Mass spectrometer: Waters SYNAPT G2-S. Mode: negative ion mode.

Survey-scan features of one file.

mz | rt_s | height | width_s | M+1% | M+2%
266.139 | 398 | 1.7e3 | 5 | - | -
451.193 | 398 | 1.2e3 | 4 | - | -
269.175 | 398 | 1.0e3 | 6 | - | -
314.106 | 398 | 7.8e2 | 6 | - | -
283.191 | 398 | 7.6e2 | 9 | - | -
423.201 | 398 | 6.9e2 | 9 | - | -
260.988 | 398 | 5.4e2 | 10 | - | -
392.990 | 398 | 4.6e2 | 12 | - | -
449.141 | 398 | 3.3e2 | 5 | - | -
191.074 | 398 | 3.1e2 | 19 | - | -
270.170 | 399 | 4.3e3 | 4 | 12 | -
288.126 | 399 | 3.4e3 | 10 | 18 | -
157.123 | 399 | 2.8e3 | 3 | - | -
345.226 | 399 | 1.8e3 | 3 | - | -
459.090 | 399 | 1.7e3 | 6 | - | -
367.138 | 399 | 1.5e3 | 14 | 30 | -
387.163 | 399 | 7.9e2 | 4 | - | -
469.164 | 399 | 5.9e2 | 14 | - | -
367.211 | 399 | 5.3e2 | 11 | - | -
351.107 | 399 | 4.2e2 | 22 | - | -
603.227 | 399 | 3.4e2 | 9 | - | -
271.154 | 400 | 1.7e3 | 5 | - | -
279.123 | 400 | 1.6e3 | 16 | 22 | -
281.138 | 400 | 1.4e3 | 25 | - | -
365.159 | 400 | 1.3e3 | 7 | - | -
500.246 | 400 | 9.4e2 | 4 | - | -
377.153 | 400 | 9.1e2 | 5 | 38 | -
155.107 | 400 | 8.9e2 | 5 | - | -
275.095 | 400 | 8.2e2 | 5 | - | -
307.117 | 400 | 6.8e2 | 15 | - | -
373.257 | 400 | 6.5e2 | 10 | - | -
358.169 | 400 | 6.3e2 | 6 | - | -
350.164 | 400 | 6.0e2 | 6 | - | -
427.230 | 400 | 4.1e2 | 8 | - | -
573.124 | 400 | 3.9e2 | 30 | - | -
383.023 | 400 | 3.7e2 | 16 | - | -
284.120 | 400 | 3.2e2 | 11 | - | -
525.030 | 401 | 3.9e3 | 90 | 27 | -
379.141 | 401 | 2.8e3 | 4 | - | -
404.172 | 401 | 1.6e3 | 9 | - | -
267.159 | 401 | 1.5e3 | 5 | - | -
467.225 | 401 | 1.3e3 | 6 | - | -
179.107 | 401 | 1.0e3 | 3 | - | -
209.118 | 401 | 9.6e2 | 6 | - | -
264.127 | 401 | 9.2e2 | 7 | - | -
430.201 | 401 | 6.4e2 | 6 | - | -
425.215 | 401 | 5.8e2 | 10 | - | -
447.219 | 401 | 5.5e2 | 8 | - | -
602.223 | 401 | 4.4e2 | 18 | - | -
347.150 | 401 | 4.2e2 | 6 | - | -
312.091 | 401 | 3.5e2 | 17 | - | -
417.209 | 402 | 3.8e3 | 4 | 28 | -
385.084 | 402 | 1.8e3 | 6 | 29 | -
419.223 | 402 | 1.5e3 | 5 | - | -
402.168 | 402 | 1.5e3 | 6 | 21 | -
397.057 | 402 | 1.2e3 | 8 | 23 | -
509.235 | 402 | 1.1e3 | 8 | - | -
263.128 | 402 | 8.6e2 | 4 | - | -
407.167 | 402 | 7.5e2 | 4 | - | -
306.137 | 402 | 7.2e2 | 4 | - | -
551.319 | 402 | 5.5e2 | 13 | - | -
365.193 | 402 | 3.3e2 | 11 | - | -
197.154 | 403 | 4.7e3 | 3 | - | -
265.144 | 403 | 2.8e3 | 4 | - | -
429.210 | 403 | 2.7e3 | 4 | 35 | -
405.262 | 403 | 1.9e3 | 3 | - | -
313.119 | 403 | 7.8e2 | 7 | - | -
436.068 | 403 | 6.3e2 | 4 | - | -
241.144 | 403 | 6.0e2 | 6 | - | -
333.152 | 403 | 5.0e2 | 8 | - | -
298.053 | 403 | 4.6e2 | 7 | - | -
551.245 | 403 | 4.4e2 | 5 | - | -
384.108 | 403 | 4.0e2 | 6 | - | -
199.133 | 404 | 2.4e3 | 3 | - | -
294.170 | 404 | 1.9e3 | 4 | - | -
299.094 | 404 | 1.8e3 | 11 | - | -
219.106 | 404 | 1.7e3 | 3 | - | -
241.018 | 404 | 1.0e3 | 9 | - | -
666.312 | 404 | 7.5e2 | 10 | - | -
278.139 | 404 | 6.8e2 | 5 | - | -
403.194 | 404 | 6.7e2 | 5 | - | -
380.990 | 404 | 4.8e2 | 13 | - | -
282.170 | 404 | 4.7e2 | 4 | - | -
602.218 | 404 | 4.1e2 | 17 | - | -
421.243 | 406 | 1.7e3 | 7 | - | -
268.157 | 406 | 1.4e3 | 7 | - | -
178.984 | 406 | 1.4e3 | 4 | - | -
366.193 | 406 | 1.2e3 | 6 | - | -
257.175 | 406 | 8.0e2 | 6 | - | -
225.149 | 406 | 7.7e2 | 6 | - | -
539.246 | 406 | 6.2e2 | 5 | - | -
268.154 | 407 | 5.2e3 | 6 | 16 | -
345.154 | 407 | 2.2e3 | 5 | - | -
456.166 | 407 | 1.6e3 | 7 | 29 | -
239.129 | 407 | 1.0e3 | 4 | - | -
385.146 | 407 | 9.8e2 | 8 | - | -
248.129 | 407 | 9.1e2 | 9 | - | -
116.035 | 407 | 8.5e2 | 6 | - | -
363.216 | 407 | 7.4e2 | 6 | - | -
296.149 | 407 | 7.1e2 | 6 | - | -
541.022 | 407 | 5.7e2 | 8 | - | -
368.153 | 407 | 4.1e2 | 11 | - | -
382.193 | 407 | 3.2e2 | 12 | - | -
212.129 | 408 | 5.0e3 | 5 | - | -
553.097 | 408 | 2.6e3 | 23 | - | -
599.338 | 408 | 2.2e3 | 4 | - | -
377.172 | 408 | 2.1e3 | 7 | - | -
509.272 | 408 | 1.5e3 | 8 | - | -
544.290 | 408 | 1.4e3 | 7 | 34 | -
409.184 | 408 | 1.2e3 | 5 | - | -
276.126 | 408 | 8.6e2 | 10 | - | -
317.068 | 408 | 7.8e2 | 9 | - | -
441.209 | 408 | 7.1e2 | 10 | - | -
371.205 | 408 | 4.3e2 | 19 | - | -
311.150 | 408 | 3.6e2 | 11 | - | -
529.258 | 408 | 3.4e2 | 9 | - | -
385.221 | 408 | 3.4e2 | 7 | - | -
334.009 | 408 | 3.4e2 | 14 | - | -
270.169 | 409 | 1.4e3 | 5 | - | -
215.129 | 409 | 1.0e3 | 5 | - | -
356.152 | 409 | 9.8e2 | 7 | - | -
314.102 | 409 | 8.2e2 | 4 | - | -
469.239 | 409 | 4.4e2 | 9 | - | -
236.128 | 409 | 4.4e2 | 17 | - | -
341.159 | 410 | 5.5e3 | 4 | - | -
257.081 | 410 | 3.2e3 | 3 | - | -
330.136 | 410 | 2.8e3 | 4 | - | -
294.110 | 410 | 2.5e3 | 7 | - | -
296.186 | 410 | 2.3e3 | 6 | - | -
454.150 | 410 | 2.0e3 | 4 | - | -
162.023 | 410 | 1.7e3 | 4 | - | -
281.044 | 410 | 1.3e3 | 5 | - | -
293.138 | 410 | 4.0e2 | 27 | - | -
381.027 | 410 | 3.4e2 | 15 | - | -
157.087 | 411 | 3.8e3 | 11 | 6 | -
417.209 | 411 | 2.3e3 | 6 | 16 | -
376.995 | 411 | 1.6e3 | 10 | 26 | -
319.120 | 411 | 1.2e3 | 21 | - | -
439.195 | 411 | 1.0e3 | 4 | - | -
365.032 | 411 | 6.9e2 | 4 | - | -
312.179 | 411 | 3.8e2 | 10 | - | -
473.141 | 411 | 3.5e2 | 22 | - | -
955.444 | 412 | 2.2e3 | 8 | 46 | 14
541.260 | 412 | 1.5e3 | 3 | - | -
431.225 | 412 | 1.3e3 | 7 | - | -
269.174 | 412 | 9.6e2 | 6 | - | -
169.124 | 412 | 7.7e2 | 6 | - | -
167.108 | 412 | 6.5e2 | 6 | - | -
276.007 | 412 | 6.3e2 | 11 | - | -
327.089 | 412 | 5.9e2 | 9 | - | -
465.209 | 412 | 5.8e2 | 7 | - | -
297.039 | 412 | 5.3e2 | 14 | - | -
276.999 | 412 | 4.9e2 | 8 | - | -
346.164 | 412 | 3.7e2 | 10 | - | -
351.051 | 412 | 3.5e2 | 15 | - | -
228.160 | 413 | 1.3e3 | 6 | - | -
201.113 | 413 | 1.2e3 | 4 | - | -
554.101 | 413 | 7.5e2 | 25 | - | -
449.217 | 413 | 6.7e2 | 10 | - | -
429.245 | 413 | 6.2e2 | 7 | - | -
291.036 | 413 | 5.8e2 | 13 | - | -
500.222 | 413 | 5.0e2 | 11 | - | -
277.001 | 413 | 4.7e2 | 17 | - | -
294.129 | 413 | 3.2e2 | 8 | - | -
289.020 | 414 | 3.3e3 | 10 | 11 | -
300.124 | 414 | 1.9e3 | 4 | - | -
347.163 | 414 | 1.8e3 | 6 | - | -
327.216 | 414 | 1.6e3 | 7 | - | -
421.241 | 414 | 1.5e3 | 5 | - | -
331.174 | 414 | 1.3e3 | 5 | - | -
253.049 | 414 | 1.0e3 | 13 | - | -
535.048 | 414 | 4.3e2 | 27 | - | -
343.082 | 414 | 3.8e2 | 12 | - | -
337.164 | 414 | 3.7e2 | 14 | - | -
275.004 | 415 | 5.3e3 | 12 | - | -
381.190 | 415 | 1.8e3 | 5 | - | -
271.153 | 415 | 1.7e3 | 6 | - | -
252.042 | 415 | 1.7e3 | 3 | - | -
463.197 | 415 | 1.0e3 | 4 | - | -
377.159 | 415 | 1.0e3 | 5 | - | -
283.154 | 415 | 8.9e2 | 6 | - | -
141.973 | 415 | 6.5e2 | 13 | - | -
310.163 | 415 | 4.9e2 | 9 | - | -
301.081 | 415 | 4.7e2 | 8 | - | -
529.057 | 415 | 4.6e2 | 7 | - | -
202.984 | 415 | 3.4e2 | 10 | - | -
266.139 | 417 | 4.1e3 | 5 | - | -
319.175 | 417 | 2.5e3 | 6 | - | -
229.144 | 417 | 1.2e3 | 12 | - | -
231.033 | 417 | 1.2e3 | 10 | - | -
345.154 | 417 | 9.6e2 | 5 | - | -
262.144 | 417 | 8.5e2 | 6 | - | -
393.154 | 417 | 7.5e2 | 8 | - | -
395.136 | 417 | 6.0e2 | 10 | - | -
361.128 | 417 | 5.9e2 | 10 | - | -
257.012 | 417 | 5.6e2 | 16 | - | -
281.176 | 417 | 4.2e2 | 12 | - | -
359.184 | 417 | 3.7e2 | 4 | - | -
361.000 | 418 | 2.9e3 | 6 | 15 | -
427.067 | 418 | 2.9e3 | 8 | 26 | -
